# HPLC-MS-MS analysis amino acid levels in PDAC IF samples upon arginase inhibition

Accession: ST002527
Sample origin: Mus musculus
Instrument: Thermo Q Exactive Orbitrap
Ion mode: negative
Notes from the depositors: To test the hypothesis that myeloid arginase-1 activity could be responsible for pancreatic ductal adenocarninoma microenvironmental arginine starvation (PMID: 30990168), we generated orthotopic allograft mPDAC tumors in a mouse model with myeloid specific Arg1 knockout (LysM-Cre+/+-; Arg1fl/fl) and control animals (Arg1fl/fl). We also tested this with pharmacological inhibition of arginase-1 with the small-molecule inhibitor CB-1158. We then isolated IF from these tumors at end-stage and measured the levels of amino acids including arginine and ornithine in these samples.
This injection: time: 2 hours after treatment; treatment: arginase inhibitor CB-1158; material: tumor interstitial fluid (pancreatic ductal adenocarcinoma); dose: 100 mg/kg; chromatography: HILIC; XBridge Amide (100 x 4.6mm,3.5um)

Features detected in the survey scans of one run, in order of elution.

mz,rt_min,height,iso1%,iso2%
114.921,0.64,2.6e4,-,-
60.020,0.67,3.4e4,-,-
156.998,0.69,6.8e4,-,-
236.953,0.74,1.2e5,-,-
156.998,0.77,7.2e4,-,-
272.883,0.77,5.5e4,-,-
268.901,0.77,3.8e4,-,-
141.012,0.82,5.7e4,-,-
89.022,0.82,5.0e4,-,-
156.986,0.82,4.5e4,-,-
130.092,0.84,1.9e4,-,-
114.921,0.87,2.1e4,-,-
134.900,0.89,2.0e4,-,-
119.031,1.05,2.8e4,-,-
141.011,1.07,5.9e4,-,-
114.921,1.10,2.3e4,-,-
142.999,1.10,2.0e4,-,-
156.998,1.15,7.3e4,-,-
313.931,1.15,3.6e4,-,-
257.819,1.30,2.3e4,-,-
156.998,1.33,7.7e4,-,-
114.921,1.35,1.9e4,-,-
73.030,1.38,4.8e5,-,-
157.062,1.38,2.2e4,-,-
68.014,1.40,2.8e5,-,-
156.998,1.45,6.7e4,-,-
105.019,1.51,7.1e4,-,-
143.036,1.53,3.6e4,-,-
119.031,1.53,2.8e4,-,-
89.056,1.53,2.0e4,-,-
141.012,1.56,6.6e4,-,-
156.984,1.56,4.7e4,-,-
89.022,1.56,4.5e4,-,-
61.988,1.63,8.3e5,-,-
135.971,1.71,5.4e5,-,-
114.921,1.71,2.5e4,-,-
287.912,1.74,3.2e4,-,-
105.019,1.76,5.6e4,-,-
140.955,1.76,2.3e4,-,-
140.973,1.76,1.9e4,-,-
250.982,1.79,2.1e5,-,-
208.986,1.79,2.4e4,-,-
346.879,1.79,2.0e4,-,-
89.003,1.79,2.0e4,-,-
252.979,1.81,8.5e4,-,-
156.985,1.81,4.3e4,-,-
278.001,1.81,3.8e4,-,-
330.956,1.81,2.4e4,-,-
232.925,1.86,7.9e4,-,-
61.020,1.86,3.9e4,-,-
124.999,1.86,3.2e4,-,-
119.031,1.89,2.6e4,-,-
83.025,1.91,4.1e5,-,-
73.030,1.99,4.6e5,-,-
156.998,2.02,7.0e4,-,-
61.988,2.07,8.0e5,-,-
73.030,2.07,4.9e5,-,-
141.012,2.07,5.4e4,-,-
119.031,2.09,2.7e4,-,-
89.015,2.09,1.9e4,-,-
83.025,2.17,4.2e5,-,-
143.036,2.17,3.4e4,-,-
130.092,2.25,1.9e4,-,-
328.959,2.30,4.9e4,-,-
254.968,2.32,6.5e4,-,-
251.981,2.32,2.0e4,-,-
288.909,2.35,9.4e4,-,-
156.984,2.35,4.4e4,-,-
119.031,2.35,2.5e4,-,-
156.998,2.43,6.7e4,-,-
141.011,2.43,6.2e4,-,-
319.008,2.43,2.5e4,-,-
83.025,2.45,4.0e5,-,-
158.912,2.45,1.9e5,-,-
209.934,2.45,9.3e4,-,-
141.023,2.45,6.3e4,-,-
154.037,2.45,4.6e4,-,-
141.079,2.45,2.5e4,-,-
210.932,2.48,3.8e5,-,-
175.001,2.48,1.3e5,-,-
170.833,2.48,4.6e4,-,-
364.890,2.48,3.0e4,-,-
68.014,2.50,3.0e5,-,-
143.036,2.50,3.6e4,-,-
130.041,2.50,3.2e4,-,-
119.031,2.50,2.4e4,-,-
85.005,2.53,7.2e4,-,-
173.004,2.58,3.5e5,-,-
248.973,2.58,1.2e5,-,-
226.997,2.58,6.6e4,-,-
99.009,2.58,2.3e4,-,-
157.063,2.58,2.2e4,-,-
114.921,2.58,2.1e4,-,-
73.030,2.60,4.6e5,-,-
105.019,2.60,6.3e4,-,-
286.912,2.63,2.4e5,-,-
174.004,2.63,1.9e4,-,-
141.012,2.71,5.9e4,-,-
141.012,2.71,5.1e4,-,-
305.082,2.71,4.1e4,-,-
134.889,2.73,2.0e4,-,-
211.931,2.78,3.3e4,-,-
166.836,2.78,2.9e4,-,-
92.035,2.81,5.1e4,-,-
119.031,2.81,2.6e4,-,-
65.016,2.84,2.8e4,-,-
98.967,2.84,2.3e4,-,-
89.015,2.84,1.9e4,-,-
156.998,2.86,7.1e4,-,-
96.970,2.89,7.0e4,-,-
213.056,2.89,4.1e4,-,-
156.998,2.96,6.7e4,-,-
92.035,2.96,4.8e4,-,-
134.900,2.96,2.4e4,-,-
141.924,2.96,1.9e4,-,-
174.964,2.99,2.5e4,-,-
279.004,2.99,2.4e4,-,-
143.036,2.99,2.2e4,-,-
89.028,3.01,4.1e4,-,-
241.031,3.04,1.2e5,-,-
243.028,3.04,4.7e4,-,-
277.007,3.04,3.3e4,-,-
391.978,3.04,3.2e4,-,-
144.965,3.07,7.4e4,-,-
498.930,3.07,6.6e4,-,-
156.998,3.07,6.4e4,-,-
156.984,3.07,4.0e4,-,-
489.278,3.09,6.0e5,28,6
141.013,3.09,6.3e4,-,-
141.012,3.09,6.2e4,-,-
156.986,3.09,3.9e4,-,-
398.937,3.09,2.8e4,-,-
140.956,3.09,2.2e4,-,-
298.943,3.12,2.6e5,-,-
473.310,3.12,2.4e5,32,-
367.359,3.12,1.9e4,-,-
105.960,3.14,5.8e5,-,-
457.279,3.14,1.8e5,36,-
232.171,3.14,5.8e4,-,-
311.296,3.14,5.6e4,-,-
337.312,3.14,2.9e4,-,-
283.110,3.14,2.6e4,-,-
479.357,3.14,2.4e4,-,-
487.326,3.14,2.2e4,-,-
140.955,3.14,2.2e4,-,-
88.994,3.14,2.0e4,-,-
473.283,3.17,4.1e5,30,10
265.108,3.17,2.5e5,14,-
316.018,3.17,2.4e5,-,-
395.263,3.17,1.4e5,31,-
445.279,3.17,1.3e5,30,-
409.279,3.17,1.0e5,31,-
361.202,3.17,1.0e5,-,-
423.294,3.17,7.4e4,-,-
156.998,3.17,7.4e4,-,-
421.279,3.17,7.0e4,-,-
461.210,3.17,5.7e4,-,-
431.263,3.17,5.6e4,-,-
465.340,3.17,5.0e4,-,-
437.310,3.17,4.6e4,-,-
60.020,3.17,4.5e4,-,-
435.294,3.17,4.4e4,-,-
451.326,3.17,3.8e4,-,-
279.124,3.17,3.8e4,-,-
493.336,3.17,3.6e4,-,-
220.147,3.17,3.5e4,-,-
449.310,3.17,3.3e4,-,-
89.028,3.17,3.1e4,-,-
339.327,3.17,2.3e4,-,-
158.939,3.19,7.4e5,-,-
265.075,3.19,6.7e5,7,-
367.232,3.19,2.5e5,-,-
126.905,3.19,1.9e5,-,-
389.216,3.19,1.5e5,35,-
403.232,3.19,1.4e5,30,-
351.222,3.19,1.2e5,-,-
159.939,3.19,1.1e5,-,-
479.320,3.19,1.1e5,-,-
347.187,3.19,8.3e4,-,-
365.237,3.19,7.2e4,-,-
341.180,3.19,6.6e4,-,-
267.091,3.19,6.4e4,-,-
215.015,3.19,6.3e4,-,-
382.250,3.19,5.9e4,-,-
318.014,3.19,4.6e4,-,-
462.964,3.19,3.6e4,-,-
419.263,3.19,3.6e4,-,-
433.279,3.19,3.3e4,-,-
317.140,3.19,3.0e4,-,-
217.012,3.19,3.0e4,-,-
303.049,3.19,2.9e4,-,-
180.042,3.19,2.6e4,-,-
337.206,3.22,7.3e5,-,-
240.059,3.22,6.3e5,-,-
314.078,3.22,5.4e5,-,-
241.057,3.22,5.2e5,-,-
315.075,3.22,3.7e5,12,-
166.041,3.22,3.6e5,-,-
225.062,3.22,3.0e5,-,-
91.022,3.22,2.7e5,-,-
